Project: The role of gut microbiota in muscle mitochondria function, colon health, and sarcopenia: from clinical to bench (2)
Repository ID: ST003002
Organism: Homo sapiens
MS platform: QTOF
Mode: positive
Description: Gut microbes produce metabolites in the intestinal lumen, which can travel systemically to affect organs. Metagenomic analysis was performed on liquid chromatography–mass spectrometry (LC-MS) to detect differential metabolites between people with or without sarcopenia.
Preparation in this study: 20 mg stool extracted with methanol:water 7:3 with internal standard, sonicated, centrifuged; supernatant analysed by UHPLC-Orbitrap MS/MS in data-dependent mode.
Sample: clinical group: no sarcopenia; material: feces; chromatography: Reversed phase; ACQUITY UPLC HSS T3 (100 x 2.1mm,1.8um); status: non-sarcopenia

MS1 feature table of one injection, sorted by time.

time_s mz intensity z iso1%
68 200.102 5.5e2 - -
68 311.159 5.4e2 - -
68 290.134 5.0e2 - -
68 147.044 4.9e2 - -
68 256.125 4.9e2 - -
68 217.118 4.4e2 - -
68 260.159 4.4e2 - -
68 213.124 4.1e2 - -
68 74.006 8.2e2 - -
68 274.140 8.0e2 - -
68 84.045 7.5e2 - -
68 130.050 5.2e2 - -
68 269.159 3.0e2 - -
68 143.118 2.8e2 - -
69 180.101 5.4e2 - -
69 181.098 3.4e2 - -
69 267.138 3.4e2 - -
69 142.939 3.3e2 - -
69 269.111 3.0e2 - -
69 172.108 9.3e2 - -
69 164.107 9.1e2 - -
69 113.035 8.3e2 - -
69 316.100 5.6e2 - -
69 148.061 5.1e2 - -
69 203.175 4.8e2 - -
69 178.986 3.3e2 - -
69 214.935 3.1e2 - -
70 227.930 3.6e2 - -
70 77.039 8.4e2 - -
70 229.118 7.1e2 - -
70 148.079 5.6e2 - -
70 164.920 4.2e2 - -
70 95.029 4.1e2 - -
70 180.979 4.0e2 - -
70 130.087 3.8e2 - -
71 176.092 3.7e2 - -
71 143.020 3.1e2 - -
71 208.097 4.2e2 - -
71 124.055 3.9e2 - -
72 305.055 5.2e2 - -
72 233.044 3.7e2 - -
72 176.066 6.5e2 - -
72 268.017 4.6e2 - -
72 181.132 3.1e2 - -
72 65.994 2.7e2 - -
73 209.129 7.3e2 - -
73 222.112 3.8e2 - -
73 244.134 3.4e2 - -
74 142.097 5.3e2 - -
74 275.159 5.3e2 - -
74 198.076 3.9e2 - -
74 51.477 3.4e2 - -
74 344.134 8.5e2 - -
74 283.057 6.8e2 - -
74 167.023 5.1e2 - -
74 186.054 4.7e2 - -
74 233.114 3.8e2 - -
74 219.049 3.4e2 - -
74 256.128 2.6e2 - -
74 286.139 2.6e2 - -
75 203.139 9.5e2 - -
75 140.035 7.1e2 - -
75 122.023 6.5e2 - -
75 236.128 6.0e2 - -
75 202.032 5.4e2 - -
75 113.994 5.0e2 - -
75 178.089 4.6e2 - -
75 94.029 3.8e2 - -
75 245.096 7.7e2 - -
75 262.069 4.9e2 - -
75 221.027 4.5e2 - -
75 274.140 4.3e2 - -
75 231.966 3.4e2 - -
75 190.144 3.3e2 - -
75 132.958 3.0e2 - -
75 110.975 2.9e2 - -
75 205.050 2.8e2 - -
76 234.995 4.3e2 - -
76 170.092 4.2e2 - -
76 259.129 4.0e2 - -
76 101.060 3.5e2 - -
76 251.074 5.6e2 - -
76 269.114 4.0e2 - -
76 85.029 3.4e2 - -
76 241.999 2.9e2 - -
77 213.077 7.8e2 - -
77 73.066 5.1e2 - -
77 258.145 4.5e2 - -
77 243.133 4.4e2 - -
77 82.015 4.2e2 - -
77 270.134 3.9e2 - -
77 257.977 3.8e2 - -
77 328.139 3.3e2 - -
77 87.044 3.0e2 - -
77 107.086 7.7e2 - -
77 173.066 7.4e2 - -
77 291.070 7.0e2 - -
77 267.057 4.1e2 - -
77 326.195 3.7e2 - -
78 264.109 7.1e2 - -
78 204.008 6.2e2 - -
78 93.070 5.4e2 - -
78 269.088 5.4e2 - -
78 105.070 5.2e2 - -
78 185.092 4.5e2 - -
78 226.990 4.0e2 - -
78 294.153 3.5e2 - -
78 203.023 4.2e2 - -
78 142.938 2.7e2 - -
79 177.993 4.3e2 - -
79 81.070 4.1e2 - -
79 270.096 3.8e2 - -
79 156.113 9.6e2 - -
79 234.086 5.2e2 - -
79 284.099 4.2e2 - -
79 272.124 4.0e2 - -
80 198.087 6.5e2 - -
80 258.993 4.1e2 - -
80 189.123 3.6e2 - -
80 178.986 3.5e2 - -
80 195.077 8.4e2 - -
80 130.087 6.9e2 - -
81 243.083 7.3e2 - -
81 241.129 6.0e2 - -
81 240.133 4.6e2 - -
81 230.103 3.5e2 - -
81 100.944 3.3e2 - -
82 227.149 5.3e2 - -
82 242.113 5.1e2 - -
82 253.106 2.5e2 - -
83 136.039 4.3e2 - -
83 300.146 3.4e2 - -
83 245.096 6.0e2 - -
84 229.118 5.5e2 - -
84 173.043 3.1e2 - -
84 123.055 6.7e2 - -
84 159.992 3.4e2 - -
85 267.097 3.0e2 - -
85 78.023 2.6e2 - -
85 168.063 9.0e2 - -
85 210.076 6.4e2 - -
85 146.081 4.7e2 - -
85 94.041 4.1e2 - -
85 69.516 3.6e2 - -
85 150.055 2.6e2 - -
86 193.086 4.7e2 - -
86 251.089 3.6e2 - -
86 107.967 3.5e2 - -
86 127.956 2.6e2 - -
87 70.943 2.4e2 - -
87 404.192 5.6e2 - -
87 239.137 4.0e2 - -
87 185.129 3.3e2 - -
88 105.044 5.9e2 - -
88 380.205 3.8e2 - -
88 173.079 5.1e2 - -
88 182.067 2.7e2 - -
89 151.096 2.6e2 - -
89 95.061 3.0e2 - -
90 87.938 4.3e2 - -
90 194.962 3.3e2 - -
91 91.015 4.5e2 - -
92 177.948 6.8e2 - -
92 126.999 3.7e2 - -
92 205.969 7.3e2 - -
92 246.996 5.1e2 - -
92 283.982 3.8e2 - -
93 136.922 6.0e2 - -
93 141.040 8.0e2 - -
93 236.128 4.3e2 - -
94 210.076 4.7e2 - -
94 81.033 2.9e2 - -
95 184.060 7.2e2 - -
95 70.943 3.0e2 - -
95 61.526 3.0e2 - -
95 128.951 4.4e2 - -
95 100.944 4.3e2 - -
95 115.954 4.0e2 - -
95 312.108 3.5e2 - -
95 218.925 3.4e2 - -
96 163.086 3.4e2 - -
96 166.123 4.8e2 - -
96 78.023 4.2e2 - -
96 267.134 3.9e2 - -
96 87.925 2.7e2 - -
97 131.930 9.2e2 - -
97 143.019 6.1e2 - -
97 200.091 3.9e2 - -
97 96.962 3.8e2 - -
97 262.981 3.2e2 - -
97 212.991 2.6e2 - -
98 86.061 4.6e2 - -
98 142.954 3.6e2 - -
98 132.958 4.3e2 - -
98 70.943 3.8e2 - -
98 130.108 3.7e2 - -
98 227.930 3.1e2 - -
99 157.974 8.3e2 - -
99 53.020 6.5e2 - -
99 84.045 3.1e2 - -
99 61.526 3.0e2 - -
100 199.107 4.3e2 - -
100 159.971 2.9e2 - -
100 70.992 2.6e2 - -
100 223.095 8.3e2 - -
100 133.928 3.1e2 - -
100 80.948 3.0e2 - -
100 243.134 2.7e2 - -
101 171.966 8.4e2 - -
101 69.995 7.6e2 - -
101 165.090 5.8e2 - -
101 125.026 5.7e2 - -
101 158.937 5.5e2 - -
101 109.065 3.9e2 - -
101 218.926 3.7e2 - -
101 259.940 2.7e2 - -
101 113.963 7.4e2 - -
101 201.112 4.4e2 - -
101 182.081 4.1e2 - -
101 139.075 3.0e2 - -
101 141.005 2.7e2 - -
102 312.143 5.0e2 - -
102 122.096 3.4e2 - -
102 242.149 2.6e2 - -
102 226.118 5.0e2 - -
102 190.988 3.7e2 - -
103 119.035 5.1e2 - -
103 209.091 3.4e2 - -
103 118.032 3.4e2 - -
103 115.953 4.9e2 - -
103 225.121 3.4e2 - -
103 74.932 3.0e2 - -
104 209.078 5.3e2 - -
104 171.981 4.8e2 - -
104 255.170 4.4e2 - -
104 245.982 3.5e2 - -
104 87.044 3.1e2 - -
104 87.925 3.0e2 - -
104 155.070 2.9e2 - -
104 170.997 6.8e2 - -
104 112.953 6.4e2 - -
104 111.984 4.1e2 - -
104 187.082 4.0e2 - -
104 127.075 3.8e2 - -
104 255.131 3.6e2 - -
104 70.943 3.1e2 - -
104 113.060 3.1e2 - -
105 170.002 8.0e2 - -
105 56.966 5.7e2 - -
105 143.118 4.6e2 - -
105 163.034 4.5e2 - -
105 206.034 4.3e2 - -
105 216.123 3.0e2 - -
105 212.092 2.7e2 - -
105 211.103 3.1e2 - -
105 215.990 3.1e2 - -
105 153.092 3.0e2 - -
105 95.049 3.0e2 - -
106 331.950 4.5e2 - -
106 127.956 3.2e2 - -
107 250.093 6.5e2 - -
107 209.129 3.6e2 - -
107 156.138 9.6e2 - -
107 393.285 8.3e2 - -
107 252.109 6.3e2 - -
107 170.081 6.2e2 - -
107 69.516 3.6e2 - -
107 159.033 3.3e2 - -
108 116.070 3.8e2 - -
108 251.139 3.8e2 - -
108 390.652 3.1e2 - -
108 175.008 9.0e2 - -
108 105.044 6.4e2 - -
108 188.069 4.1e2 - -
108 289.010 3.1e2 - -
109 339.040 8.1e2 - -
109 369.111 5.5e2 - -
109 248.077 3.9e2 - -
109 280.027 3.7e2 - -
109 302.002 3.3e2 - -
109 158.021 3.3e2 - -
109 119.073 2.7e2 - -
109 170.129 6.8e2 - -
109 286.035 4.4e2 - -
109 353.170 3.6e2 - -
110 126.022 4.7e2 - -
110 226.130 3.9e2 - -
111 241.081 6.3e2 - -
111 307.127 4.1e2 - -
111 197.091 2.9e2 - -
111 349.259 5.8e2 - -
112 167.056 9.1e2 - -
112 167.106 8.0e2 - -
112 295.165 6.7e2 - -
112 153.979 4.4e2 - -
112 263.096 4.3e2 - -
112 236.103 3.4e2 - -
113 70.958 8.8e2 - -
113 194.067 3.7e2 - -
113 141.005 2.9e2 - -
113 285.094 7.1e2 - -
113 145.007 7.1e2 - -
113 203.058 5.2e2 - -
113 107.086 4.3e2 - -
113 189.992 3.9e2 - -
114 211.095 5.9e2 - -
114 169.097 5.5e2 - -
114 135.081 5.2e2 - -
114 409.196 3.1e2 - -
114 159.971 3.1e2 - -
114 78.023 3.5e2 - -
114 116.071 2.9e2 - -
115 191.022 6.3e2 - -
115 249.126 4.4e2 - -
115 111.984 4.3e2 - -
115 209.101 3.0e2 - -
115 133.927 2.8e2 - -
115 136.075 2.8e2 - -
115 87.044 3.0e2 - -
115 338.967 2.5e2 - -
116 238.118 6.1e2 - -
116 250.119 4.1e2 - -
116 255.144 3.5e2 - -
117 175.028 8.3e2 - -
117 237.123 5.5e2 - -
117 259.939 3.7e2 - -
117 190.943 2.9e2 - -
117 390.653 5.3e2 - -
118 330.155 6.8e2 - -
118 112.991 4.0e2 - -
118 190.988 3.2e2 - -
118 295.956 3.1e2 - -
119 123.044 3.3e2 - -
119 113.060 2.9e2 - -
119 332.148 5.1e2 - -
119 152.071 4.0e2 - -
120 208.134 8.0e2 - -
120 74.932 2.9e2 - -
120 279.134 6.6e2 - -
120 158.081 4.7e2 - -
120 168.065 4.4e2 - -
120 86.061 3.9e2 - -
120 158.019 3.2e2 - -
120 126.999 3.2e2 - -
121 102.969 9.1e2 - -
121 118.086 3.4e2 - -
121 141.006 2.7e2 - -
121 253.154 7.9e2 - -
121 240.135 4.3e2 - -
122 453.306 3.1e2 - -
122 89.060 3.8e2 - -
122 215.048 3.5e2 - -
122 127.956 3.4e2 - -
123 73.011 7.8e2 - -
123 170.996 6.0e2 - -
123 149.096 4.7e2 - -
123 203.128 7.4e2 - -
123 273.193 3.6e2 - -
124 146.118 7.0e2 - -
124 202.107 3.7e2 - -
124 107.086 3.5e2 - -
124 80.025 3.0e2 - -
124 144.102 7.4e2 - -
124 196.097 4.1e2 - -
124 391.207 3.7e2 - -
125 269.185 4.5e2 - -
125 97.065 4.4e2 - -
125 126.091 3.8e2 - -
125 94.041 2.8e2 - -
125 215.990 3.2e2 - -
126 84.081 4.4e2 - -
126 234.134 9.2e2 - -
126 71.953 6.7e2 - -
126 289.939 5.9e2 - -
126 295.165 4.0e2 - -
126 137.060 3.5e2 - -
126 209.129 3.2e2 - -
126 61.527 2.9e2 - -
127 190.944 2.8e2 - -
127 295.957 2.7e2 - -
127 319.129 8.2e2 - -
128 247.129 9.1e2 - -
128 229.107 4.8e2 - -
128 189.992 3.4e2 - -
128 243.086 3.3e2 - -
128 218.925 3.1e2 - -
128 269.103 3.4e2 - -
128 195.063 3.2e2 - -
129 213.112 7.2e2 - -
129 107.086 4.3e2 - -
129 271.115 4.1e2 - -
129 190.988 3.5e2 - -
129 206.118 7.8e2 - -
129 193.083 3.5e2 - -
129 277.191 2.9e2 - -
130 200.022 3.9e2 - -
130 96.962 2.8e2 - -
130 85.029 2.7e2 - -
130 91.015 4.4e2 - -
130 167.070 3.5e2 - -
